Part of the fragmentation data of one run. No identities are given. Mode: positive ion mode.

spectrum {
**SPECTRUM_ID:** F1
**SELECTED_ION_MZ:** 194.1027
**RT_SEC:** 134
mz;rel. int.
79.0351;4
80.0422;5
91.0344;4
98.0402;12
107.0317;100
107.9121;6
118.9266;5
118.9478;4
123.0703;5
128.9215;6
131.9335;5
135.0281;89
136.0310;14
136.0643;6
136.9319;4
139.9476;7
149.9994;4
151.9480;5
152.9165;5
153.9516;6
188.9125;6
194.1049;4
}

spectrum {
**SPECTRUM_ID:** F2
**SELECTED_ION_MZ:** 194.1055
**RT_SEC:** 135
mz;rel. int.
77.0198;5
84.9396;4
92.0379;4
95.0375;5
98.0428;3
102.9314;3
105.0534;3
105.9320;3
107.0312;82
107.9362;5
108.0372;6
113.9227;10
120.0632;4
120.9707;5
124.0942;4
135.0283;100
136.0317;14
148.9956;4
153.0507;3
155.9031;4
169.9321;3
185.9203;3
}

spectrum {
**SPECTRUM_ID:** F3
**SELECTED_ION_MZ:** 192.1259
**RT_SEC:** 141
mz;rel. int.
79.9625;8
83.0308;6
84.9401;16
91.0334;10
100.9692;9
105.0527;32
105.9348;6
106.0542;6
106.9275;8
107.0319;58
118.9249;6
123.0338;11
125.0458;9
131.0182;6
132.8924;11
135.0288;100
136.0329;7
136.9398;5
152.0127;10
161.9741;8
181.9989;9
186.9191;6
}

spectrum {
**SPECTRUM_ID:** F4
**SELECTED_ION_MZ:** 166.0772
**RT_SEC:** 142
mz;rel. int.
80.9253;5
83.0397;7
84.9403;100
85.0462;7
86.9561;6
98.0427;8
102.9538;18
103.0330;8
105.0518;5
106.9904;6
109.0229;7
120.0631;12
121.0589;7
135.0495;6
139.1064;4
143.9876;6
}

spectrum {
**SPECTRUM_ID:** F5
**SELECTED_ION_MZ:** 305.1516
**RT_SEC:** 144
mz;rel. int.
84.0575;11
86.0760;11
106.9652;17
110.0538;13
113.0436;14
124.9524;14
140.0458;8
154.0125;11
154.9209;9
163.0245;9
187.0148;14
189.0077;10
192.8565;8
203.9916;15
214.9057;8
218.0110;12
228.9604;14
233.1555;9
238.8626;9
299.7339;12
303.1233;10
305.1499;100
}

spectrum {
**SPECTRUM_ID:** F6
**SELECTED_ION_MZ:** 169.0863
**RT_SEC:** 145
mz;rel. int.
81.0503;10
84.9396;100
86.9440;9
91.0351;10
92.0269;4
102.9503;9
103.9581;7
122.0692;9
123.9885;10
130.9481;8
140.9451;9
144.0265;8
148.9951;9
154.0576;13
}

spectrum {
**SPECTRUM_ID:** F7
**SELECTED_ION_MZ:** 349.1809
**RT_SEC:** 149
mz;rel. int.
96.0607;13
115.9627;10
149.0786;11
157.9785;9
162.9047;10
166.8490;8
172.8605;12
177.0233;10
190.9357;9
192.8414;10
220.0934;12
224.8882;10
225.9729;9
263.1525;9
265.0728;10
282.9087;10
297.9071;8
331.9501;9
335.0346;13
335.2157;10
345.2121;8
349.1768;100
}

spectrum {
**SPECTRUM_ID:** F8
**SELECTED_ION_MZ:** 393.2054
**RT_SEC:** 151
mz;rel. int.
90.9599;8
106.0176;7
119.0329;6
129.0865;6
131.0675;7
154.9984;8
159.0172;8
165.0896;7
188.9906;7
194.8868;12
204.9266;12
237.1332;7
238.8907;9
275.9248;13
284.9247;8
285.1166;12
288.8443;7
294.9720;11
317.9925;7
334.8467;7
339.8549;7
393.2029;100
}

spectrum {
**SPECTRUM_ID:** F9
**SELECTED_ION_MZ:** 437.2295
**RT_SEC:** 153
mz;rel. int.
83.0402;7
84.0604;8
86.0778;9
110.0554;9
129.0882;11
136.0584;7
229.0385;7
253.0959;7
269.9302;7
274.9572;6
279.0438;10
288.9262;9
291.9886;8
301.1267;7
309.8688;7
311.9208;7
349.8581;12
366.9816;7
375.1470;6
394.7423;8
435.2192;9
437.2301;100
}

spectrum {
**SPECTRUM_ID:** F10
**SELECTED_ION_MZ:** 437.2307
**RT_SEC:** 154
mz;rel. int.
86.0744;8
110.0490;7
129.0857;15
154.0339;7
161.0236;7
192.0201;11
197.1026;8
204.8746;7
218.8720;9
241.0725;7
245.0396;7
267.9241;7
272.1240;8
277.0776;7
295.1831;8
296.8685;7
305.9903;9
354.9603;10
360.8847;7
374.2426;9
429.2801;7
437.2324;100
}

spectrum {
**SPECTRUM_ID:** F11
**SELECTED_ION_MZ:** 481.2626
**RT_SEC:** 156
mz;rel. int.
114.0338;8
167.1030;8
173.0627;7
233.0701;10
275.1405;8
276.9577;8
303.1188;16
306.9308;7
314.9470;10
316.9041;8
342.2023;7
347.1956;8
350.3543;7
354.1407;11
356.8904;12
361.4239;7
374.8383;7
385.2423;9
420.9288;8
431.1590;10
446.2746;9
481.2610;100
}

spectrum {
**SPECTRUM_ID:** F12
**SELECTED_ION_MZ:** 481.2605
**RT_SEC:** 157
mz;rel. int.
80.9269;11
136.0629;11
141.0858;8
171.1077;9
187.0712;15
189.1041;13
280.1173;9
298.8038;16
302.1317;9
305.1491;10
333.0195;13
345.3678;11
347.8125;9
355.8203;10
366.1572;11
386.8493;11
389.1336;8
401.3173;9
409.8955;10
430.8132;8
454.6981;15
481.2606;100
}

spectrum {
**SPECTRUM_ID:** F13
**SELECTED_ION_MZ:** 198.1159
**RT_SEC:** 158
mz;rel. int.
90.9296;8
91.0361;100
98.0433;7
100.9227;7
106.9723;8
108.0628;8
109.0104;6
110.9607;6
112.0926;7
114.9527;9
116.9777;8
124.0965;7
125.9492;6
129.9612;8
135.9276;6
136.0273;7
138.9550;7
140.9444;7
165.0767;8
174.9598;11
176.9691;13
189.9259;10
}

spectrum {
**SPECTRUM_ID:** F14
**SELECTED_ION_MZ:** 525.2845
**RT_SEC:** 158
mz;rel. int.
86.0763;7
121.0532;10
122.9332;6
129.0864;9
152.1274;7
177.0065;9
183.1372;8
197.0850;7
200.8915;11
205.1192;7
224.9266;8
262.0678;10
322.8971;11
347.7979;12
386.9022;10
388.4161;7
394.3946;7
399.8784;13
408.9972;9
427.4529;12
488.8505;10
525.2845;100
}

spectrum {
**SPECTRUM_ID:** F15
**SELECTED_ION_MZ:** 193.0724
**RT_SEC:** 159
mz;rel. int.
80.9695;7
100.9144;9
107.0318;38
108.0388;7
118.9496;9
125.0091;7
135.0290;100
136.0325;15
143.9349;9
144.9996;11
146.0296;12
148.0974;7
154.9508;5
158.0024;5
163.1132;10
168.9111;10
175.0927;9
178.9048;7
185.9297;11
}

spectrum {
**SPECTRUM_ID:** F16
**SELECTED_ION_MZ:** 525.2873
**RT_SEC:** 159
mz;rel. int.
84.9409;9
167.9272;9
182.9933;8
185.9831;8
276.8393;8
279.0242;9
288.8610;8
296.9742;8
298.9056;8
306.8825;12
337.8546;13
349.6690;9
352.8722;12
362.3970;11
363.8296;9
375.1835;9
388.8948;8
398.3680;7
415.8104;7
417.3009;12
458.7267;7
525.2853;100
}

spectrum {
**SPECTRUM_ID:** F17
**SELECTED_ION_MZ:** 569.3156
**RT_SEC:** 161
mz;rel. int.
90.9570;11
110.0512;13
114.9915;11
119.0391;9
136.0601;10
235.0854;14
263.0614;13
298.8808;12
302.9832;12
324.8968;12
330.9746;11
340.8781;16
342.9551;11
368.1436;13
387.6926;11
394.9265;10
407.2121;10
447.8348;12
451.2389;9
453.2211;11
462.6873;9
569.3138;100
}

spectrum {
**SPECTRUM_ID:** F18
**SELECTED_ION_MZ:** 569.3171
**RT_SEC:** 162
mz;rel. int.
84.9413;11
129.0862;10
153.0505;10
162.9042;11
169.1279;12
226.1042;9
240.1644;10
242.1399;10
251.1062;11
280.1160;13
305.1909;12
314.8834;11
355.1752;9
361.8237;13
376.1415;10
410.1970;11
410.9648;9
470.7078;11
486.9107;13
494.0015;9
513.2434;11
569.3109;100
}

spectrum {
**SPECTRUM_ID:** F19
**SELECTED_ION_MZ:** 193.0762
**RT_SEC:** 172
mz;rel. int.
80.9242;4
80.9758;6
93.0272;5
98.9370;6
107.0321;46
108.0354;6
119.0189;6
133.9246;5
134.0463;7
135.0292;100
136.0323;3
142.9627;6
150.0349;4
150.0715;5
152.9286;8
165.0749;5
168.9132;4
191.1131;5
}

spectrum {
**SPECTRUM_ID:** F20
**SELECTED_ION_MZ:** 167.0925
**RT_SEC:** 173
mz;rel. int.
79.0351;6
80.9273;5
84.9406;100
98.0414;6
102.9497;5
103.0376;13
118.0461;7
120.0607;8
125.9677;7
137.0138;6
}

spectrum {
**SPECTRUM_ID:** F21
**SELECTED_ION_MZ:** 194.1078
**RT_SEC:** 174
mz;rel. int.
82.9088;6
84.9383;8
107.0322;77
112.9775;5
115.0401;6
116.9318;6
120.9630;9
122.0811;6
132.0790;7
134.9093;6
135.0274;100
136.0325;22
153.9345;6
177.0867;6
192.0894;6
}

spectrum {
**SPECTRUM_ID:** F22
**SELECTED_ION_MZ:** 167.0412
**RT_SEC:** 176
mz;rel. int.
84.9401;100
87.9393;5
92.0364;6
93.9933;5
96.0628;7
98.0339;5
98.9683;10
102.9478;6
103.0339;7
106.9946;4
112.9464;6
120.0636;5
124.0742;8
124.0977;7
125.0973;9
132.9972;15
141.9517;7
144.0195;6
151.0181;7
}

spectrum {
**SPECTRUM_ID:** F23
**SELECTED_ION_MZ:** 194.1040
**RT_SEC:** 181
mz;rel. int.
84.9412;14
98.0427;7
99.9477;9
107.0331;41
109.0309;6
112.9039;4
135.0288;100
136.9176;6
150.9267;5
154.9257;8
164.8963;8
168.9316;7
}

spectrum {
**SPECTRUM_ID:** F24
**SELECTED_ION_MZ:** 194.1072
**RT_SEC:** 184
mz;rel. int.
90.8876;8
95.0579;10
98.0417;6
100.9366;7
107.0309;33
109.0120;7
114.0334;6
122.0486;10
135.0282;100
136.0341;3
136.9442;7
150.0235;6
151.0236;7
154.9536;7
169.1184;7
178.0311;10
}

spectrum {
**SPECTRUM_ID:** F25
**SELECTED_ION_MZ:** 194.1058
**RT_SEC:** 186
mz;rel. int.
83.0411;9
98.0406;6
107.0323;59
111.0637;8
113.9272;6
118.8891;6
119.0323;5
135.0301;100
136.0339;10
136.9232;5
136.9423;6
146.0464;6
149.0900;5
154.9320;4
159.0182;5
169.0172;6
169.9462;7
171.0025;8
182.0417;8
194.1049;25
}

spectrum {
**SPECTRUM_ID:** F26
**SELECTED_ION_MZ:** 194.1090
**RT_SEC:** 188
mz;rel. int.
79.0355;5
96.9132;4
98.9587;6
107.0318;69
108.0357;10
118.9030;3
119.0219;3
124.0925;7
135.0291;100
136.0288;12
136.9108;7
137.9323;4
138.0279;5
151.9150;3
166.0297;4
176.9686;4
177.0935;4
}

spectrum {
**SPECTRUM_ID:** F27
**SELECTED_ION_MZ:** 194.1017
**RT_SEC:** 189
mz;rel. int.
80.9658;6
85.9280;8
98.0395;13
105.0509;7
107.0320;100
120.9545;4
124.0931;5
135.0281;63
136.0247;4
160.8981;6
170.9506;8
174.9897;7
194.1009;10
}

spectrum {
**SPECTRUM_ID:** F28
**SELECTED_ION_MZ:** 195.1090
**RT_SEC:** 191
mz;rel. int.
77.0189;17
80.9234;7
84.9417;9
107.0326;66
108.0324;6
109.0839;5
121.0210;7
124.9571;5
135.0297;100
143.9358;9
147.0213;8
154.0551;5
169.9994;5
175.0619;5
177.9341;7
}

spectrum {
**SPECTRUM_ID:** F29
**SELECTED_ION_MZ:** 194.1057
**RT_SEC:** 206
mz;rel. int.
81.9416;5
100.9701;5
102.9311;5
107.0318;44
107.1134;5
108.0222;4
113.9473;5
114.9877;3
116.9675;5
132.9990;7
135.0284;100
135.0755;4
151.9645;5
153.0738;7
154.1074;5
162.9086;5
174.0341;5
176.8737;5
178.1188;7
194.1063;11
}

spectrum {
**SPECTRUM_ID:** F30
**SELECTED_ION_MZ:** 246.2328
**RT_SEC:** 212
mz;rel. int.
84.9392;3
88.0040;3
88.0573;49
102.0748;4
106.0682;22
120.0613;3
122.0680;4
145.0151;4
151.9592;3
158.9142;5
180.1621;3
184.8657;5
185.1978;4
188.9093;7
202.2070;5
202.9541;4
228.2227;31
229.2169;5
232.9095;4
234.0083;5
237.0071;4
246.2337;100
}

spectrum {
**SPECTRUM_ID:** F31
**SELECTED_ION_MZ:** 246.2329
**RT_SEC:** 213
mz;rel. int.
84.9178;2
88.0572;12
102.0730;2
106.0686;10
113.9460;1
124.0739;3
136.9777;1
137.0564;2
140.8989;2
148.8853;2
171.1259;2
173.9669;2
175.0174;2
175.0955;2
178.8935;2
182.8697;2
184.1931;3
187.9946;2
202.2065;3
204.0803;2
228.2228;24
246.2326;100
}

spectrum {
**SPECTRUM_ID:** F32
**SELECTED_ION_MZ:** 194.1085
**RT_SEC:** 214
mz;rel. int.
84.9396;9
91.0345;7
98.0423;7
105.0525;15
107.0315;41
125.0215;6
131.9868;6
134.9063;6
135.0280;100
138.0298;7
150.9266;8
159.0922;7
167.9026;8
168.9668;6
170.9475;8
171.0377;11
}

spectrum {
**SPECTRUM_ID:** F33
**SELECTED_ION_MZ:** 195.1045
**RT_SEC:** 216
mz;rel. int.
77.0189;6
84.9403;5
86.9446;4
98.0384;10
107.0323;84
107.0701;5
115.9652;7
115.9868;8
121.0126;4
124.9766;6
128.0458;6
132.9139;5
135.0275;100
136.0285;15
150.9575;9
151.0097;5
152.9345;5
167.0535;5
170.9493;7
182.9374;5
191.0289;6
195.1046;6
}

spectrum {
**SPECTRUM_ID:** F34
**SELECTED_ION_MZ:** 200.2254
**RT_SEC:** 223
mz;rel. int.
84.9344;7
86.0850;8
91.0367;22
92.0365;7
93.0544;13
106.9763;8
111.0624;7
114.1116;11
114.9323;15
116.1292;28
117.9222;7
124.0983;6
140.9435;10
152.9874;8
154.0594;7
156.9450;8
157.0721;7
162.8949;8
173.9536;9
183.0186;7
188.9586;7
200.2249;100
}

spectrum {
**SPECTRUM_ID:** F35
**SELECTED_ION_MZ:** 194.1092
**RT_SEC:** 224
mz;rel. int.
77.0197;6
84.9416;5
105.0260;4
105.0500;5
107.0321;52
108.0278;5
109.8823;3
110.0088;4
114.8896;5
129.9371;6
131.9572;4
133.0114;5
135.0287;100
136.0382;5
138.9890;6
148.0177;4
159.0371;11
}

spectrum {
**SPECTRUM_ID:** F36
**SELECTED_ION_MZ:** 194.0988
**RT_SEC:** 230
mz;rel. int.
82.9163;8
98.9698;8
106.0328;7
107.0318;53
108.0350;7
114.0040;8
120.0640;7
135.0284;100
137.9566;8
141.9596;8
142.0014;7
148.0258;5
149.0291;9
168.9097;9
180.0904;8
194.1016;15
}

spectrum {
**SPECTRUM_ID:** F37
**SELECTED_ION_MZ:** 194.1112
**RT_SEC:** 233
mz;rel. int.
82.9166;9
105.0525;8
107.0310;33
121.0118;6
121.0592;6
124.0995;6
125.0210;10
128.9246;5
130.9094;7
131.9747;7
135.0255;100
136.0294;7
136.0810;11
149.0965;6
163.0462;6
171.0287;6
}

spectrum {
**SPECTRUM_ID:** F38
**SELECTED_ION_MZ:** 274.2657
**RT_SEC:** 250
mz;rel. int.
88.0574;12
106.0677;7
114.9047;12
125.0074;7
135.9920;6
140.9034;7
164.9942;10
173.0068;7
181.8525;7
194.9383;10
197.1109;6
198.9131;6
208.9437;9
213.0153;9
230.2405;8
231.2228;7
237.9213;8
240.9416;8
252.8346;8
256.2553;29
257.2496;7
274.2654;100
}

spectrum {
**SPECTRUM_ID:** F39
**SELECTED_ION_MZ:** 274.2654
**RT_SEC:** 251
mz;rel. int.
84.9407;2
85.0806;4
88.0563;20
89.0601;1
100.9738;1
102.0737;11
106.0684;17
152.9349;1
165.0748;1
170.9522;1
180.9304;1
182.9128;1
186.9180;1
200.8850;1
212.1929;1
212.2242;1
230.2366;2
230.9101;2
232.9145;1
235.9496;2
256.2534;18
274.2653;100
}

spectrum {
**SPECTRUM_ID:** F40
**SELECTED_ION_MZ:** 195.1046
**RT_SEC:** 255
mz;rel. int.
83.9570;4
91.0372;14
103.0401;6
107.0314;49
134.9435;3
135.0292;100
140.0166;6
150.1135;3
166.0666;7
174.9584;5
176.9324;6
178.1247;4
}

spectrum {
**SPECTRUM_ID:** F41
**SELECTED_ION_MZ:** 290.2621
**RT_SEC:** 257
mz;rel. int.
84.9378;18
86.0407;9
88.0560;47
116.9770;8
132.9114;7
147.1043;14
158.9158;14
167.0574;15
168.9986;13
195.0429;9
196.8888;5
218.9403;8
220.0100;8
224.8853;10
228.9053;7
229.2169;8
242.2378;100
243.2569;11
246.2275;8
262.9662;12
265.0227;11
273.0232;6
}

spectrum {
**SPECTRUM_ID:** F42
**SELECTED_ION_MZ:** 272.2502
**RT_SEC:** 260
mz;rel. int.
81.0497;9
86.0408;19
88.0563;58
100.0571;29
102.0744;9
106.0688;45
118.0740;10
130.9841;9
158.9169;7
188.9049;9
192.8980;16
202.0985;11
210.8725;7
212.2363;21
222.9342;11
225.7692;7
237.8521;12
254.2366;100
255.2393;14
256.2544;79
264.9104;11
272.2503;12
}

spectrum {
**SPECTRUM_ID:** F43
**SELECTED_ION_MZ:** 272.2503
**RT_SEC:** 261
mz;rel. int.
84.9382;5
86.0412;12
88.0555;21
100.0585;12
104.0539;9
106.0689;11
118.0704;7
128.9049;6
140.9027;5
160.9074;5
175.0489;5
206.9604;5
211.0065;4
212.2384;4
219.0838;4
230.2374;4
254.2382;100
255.2415;22
256.2549;19
257.2575;7
270.3155;6
272.2513;17
}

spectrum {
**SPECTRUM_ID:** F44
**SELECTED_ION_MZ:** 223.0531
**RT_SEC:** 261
mz;rel. int.
81.9949;6
84.9395;6
96.9197;7
121.0117;7
136.9122;6
144.0641;7
158.9114;7
180.9728;9
190.9865;47
191.9871;7
192.9883;7
207.0195;100
207.1234;5
208.0201;7
208.9053;18
209.0003;73
210.0021;5
211.9948;7
}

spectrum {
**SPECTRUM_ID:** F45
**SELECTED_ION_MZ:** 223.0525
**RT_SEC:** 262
mz;rel. int.
124.0716;6
132.9968;8
135.0203;5
140.9381;5
150.9569;4
154.9319;5
163.0486;5
167.0443;4
168.0192;5
172.8719;5
176.9274;8
179.9618;6
186.0012;6
190.9879;47
191.9875;18
192.9407;7
192.9838;4
207.0203;100
208.0201;6
209.0004;68
209.9948;15
210.9964;9
}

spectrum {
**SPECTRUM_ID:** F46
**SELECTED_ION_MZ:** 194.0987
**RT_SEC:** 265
mz;rel. int.
85.9255;5
90.9673;5
94.0104;5
98.0398;5
103.9390;4
106.0524;6
107.0315;84
108.0350;6
109.0480;5
126.9877;5
132.8711;6
135.0287;100
136.0314;38
147.9417;6
149.9558;7
152.9400;7
165.1282;4
176.1311;6
}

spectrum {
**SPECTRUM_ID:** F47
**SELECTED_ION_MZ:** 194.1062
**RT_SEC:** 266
mz;rel. int.
93.9290;3
96.9938;5
98.0405;6
103.0382;4
105.0520;6
107.0327;34
107.0686;7
108.9472;5
117.8523;3
122.9246;3
135.0291;100
136.0321;21
137.9388;3
147.0333;4
149.0307;4
150.0739;11
150.8991;4
154.9486;6
166.9836;5
194.1081;10
}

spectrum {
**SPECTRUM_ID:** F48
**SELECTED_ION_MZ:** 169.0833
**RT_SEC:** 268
mz;rel. int.
75.0055;13
84.9408;100
102.9505;10
111.0261;18
112.0080;6
120.0080;8
121.0712;8
142.0443;10
153.8949;11
}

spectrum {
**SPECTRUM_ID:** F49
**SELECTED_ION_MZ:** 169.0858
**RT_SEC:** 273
mz;rel. int.
84.9399;100
85.0091;15
96.0611;7
97.9750;10
98.0409;13
102.9525;10
106.9712;5
122.0000;11
154.0496;12
169.0844;15
}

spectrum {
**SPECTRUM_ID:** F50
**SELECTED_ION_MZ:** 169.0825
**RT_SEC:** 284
mz;rel. int.
84.9404;100
85.9990;8
88.9355;9
90.8868;10
109.0606;9
125.0561;12
129.9629;5
139.0570;11
159.9632;14
}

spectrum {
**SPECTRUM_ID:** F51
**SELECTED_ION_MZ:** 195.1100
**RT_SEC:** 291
mz;rel. int.
90.9423;11
90.9581;7
91.0351;20
107.0317;75
135.0293;100
136.0304;7
151.9948;9
178.9181;6
184.9254;5
193.0955;7
}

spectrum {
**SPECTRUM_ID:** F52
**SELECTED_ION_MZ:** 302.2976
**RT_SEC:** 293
mz;rel. int.
88.0566;11
89.0603;5
102.0737;6
104.0525;5
106.0699;14
114.8606;4
130.9002;6
148.9938;5
155.9645;5
164.9169;4
170.0266;5
194.1047;5
206.8837;5
219.0016;7
222.9972;7
228.0460;5
235.0602;4
258.2719;11
283.2607;6
285.2875;10
300.2785;4
302.2974;100
}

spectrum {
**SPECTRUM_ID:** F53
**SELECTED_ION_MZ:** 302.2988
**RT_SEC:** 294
mz;rel. int.
85.0832;3
88.0565;16
102.0729;3
106.0714;11
159.9540;3
192.9318;2
216.9504;2
220.8698;2
221.9348;3
222.8835;3
225.0696;3
240.2601;4
241.2286;3
241.2527;4
258.2602;5
259.2923;4
260.9807;2
269.0708;2
281.9405;4
284.2865;28
285.2963;6
302.2984;100
}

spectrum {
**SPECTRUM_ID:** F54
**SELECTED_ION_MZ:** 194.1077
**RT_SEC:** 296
mz;rel. int.
107.0306;78
107.9589;4
109.0353;7
121.0312;8
134.9032;7
135.0280;100
136.0313;20
159.9303;6
194.1051;8
}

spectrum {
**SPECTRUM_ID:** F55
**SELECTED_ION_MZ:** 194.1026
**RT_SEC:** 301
mz;rel. int.
79.0334;5
105.0522;11
107.0310;100
134.8516;7
135.0278;72
136.0315;18
194.1040;5
}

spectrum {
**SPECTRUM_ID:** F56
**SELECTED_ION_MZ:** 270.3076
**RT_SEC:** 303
mz;rel. int.
83.9304;6
88.0593;8
102.1074;8
104.0515;9
124.9738;7
140.9897;11
143.0688;6
148.9971;9
150.8798;6
154.9706;9
158.1736;6
174.8867;10
184.1946;18
186.2083;87
187.2217;20
188.8955;5
189.1012;9
254.1748;6
268.2572;5
270.3065;100
}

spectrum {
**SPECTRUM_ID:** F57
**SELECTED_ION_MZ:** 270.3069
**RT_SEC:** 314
mz;rel. int.
85.0812;2
86.0850;1
95.0659;1
102.1104;7
111.8688;1
138.9184;1
143.0120;1
184.1255;1
184.1939;4
185.1907;1
186.2096;31
187.2110;2
193.0837;1
201.0937;1
214.0218;1
214.1216;1
216.0945;1
222.9345;1
231.9777;2
235.0750;1
251.8552;1
270.3067;100
}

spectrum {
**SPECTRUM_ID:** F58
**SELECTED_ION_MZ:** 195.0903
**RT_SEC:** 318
mz;rel. int.
79.0343;10
82.0418;4
88.8708;6
95.0319;14
97.0204;5
107.0317;72
120.9453;4
121.0092;10
126.9229;3
135.0293;100
136.0308;4
139.9479;5
141.0564;4
152.8768;3
157.0225;4
169.1183;2
169.9474;5
174.9572;6
176.8810;6
178.0904;6
}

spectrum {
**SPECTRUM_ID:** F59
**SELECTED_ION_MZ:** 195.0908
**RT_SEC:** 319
mz;rel. int.
77.0140;8
91.0357;13
95.0294;28
101.9224;9
107.0316;100
108.0336;9
109.0825;7
115.9868;16
119.9280;10
121.0128;13
132.9127;6
132.9817;10
135.0293;99
136.0296;29
137.0380;8
149.0448;19
151.0492;9
151.9210;12
154.0566;13
169.1170;7
179.0840;10
182.0258;16
}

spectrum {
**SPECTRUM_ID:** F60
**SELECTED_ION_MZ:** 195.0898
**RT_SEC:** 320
mz;rel. int.
77.0181;17
84.9429;7
95.0306;53
98.0401;8
105.0220;9
107.0315;65
121.0125;52
134.9117;10
134.9965;7
135.0284;100
136.0312;25
137.9487;5
144.9780;6
149.0452;29
156.9425;7
162.0044;7
167.0547;14
168.0615;6
173.9823;6
176.8847;7
179.9586;11
}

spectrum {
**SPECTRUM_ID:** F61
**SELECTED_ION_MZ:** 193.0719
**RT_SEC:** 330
mz;rel. int.
77.0193;7
79.0359;11
95.0305;18
97.9756;5
100.9862;9
105.0513;10
107.0311;28
111.9230;20
113.9203;9
121.0132;16
135.0290;100
136.0335;20
136.9427;9
149.0995;9
160.0812;5
164.9314;8
167.0544;7
176.9840;5
183.0151;11
}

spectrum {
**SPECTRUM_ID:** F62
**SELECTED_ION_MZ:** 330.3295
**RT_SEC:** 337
mz;rel. int.
82.9274;10
103.0782;11
106.0682;24
175.0154;5
176.9222;10
211.9704;8
233.0512;11
251.0355;6
285.1412;10
330.3308;100
}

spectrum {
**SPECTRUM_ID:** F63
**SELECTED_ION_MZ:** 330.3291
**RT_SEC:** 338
mz;rel. int.
83.0683;8
84.9386;9
88.0574;8
102.0716;9
128.9416;7
142.9178;5
154.8952;7
155.0214;8
165.0311;5
194.9170;10
208.8570;8
237.8964;7
286.3061;11
287.3102;8
292.8697;10
312.3065;4
330.3296;100
}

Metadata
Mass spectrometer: maXis
Study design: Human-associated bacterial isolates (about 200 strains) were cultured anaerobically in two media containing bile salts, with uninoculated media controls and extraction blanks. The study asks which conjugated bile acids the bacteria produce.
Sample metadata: method: polar C18 reverse phase, positive ESI, maXis Q-ToF; run type: blank
Dataset: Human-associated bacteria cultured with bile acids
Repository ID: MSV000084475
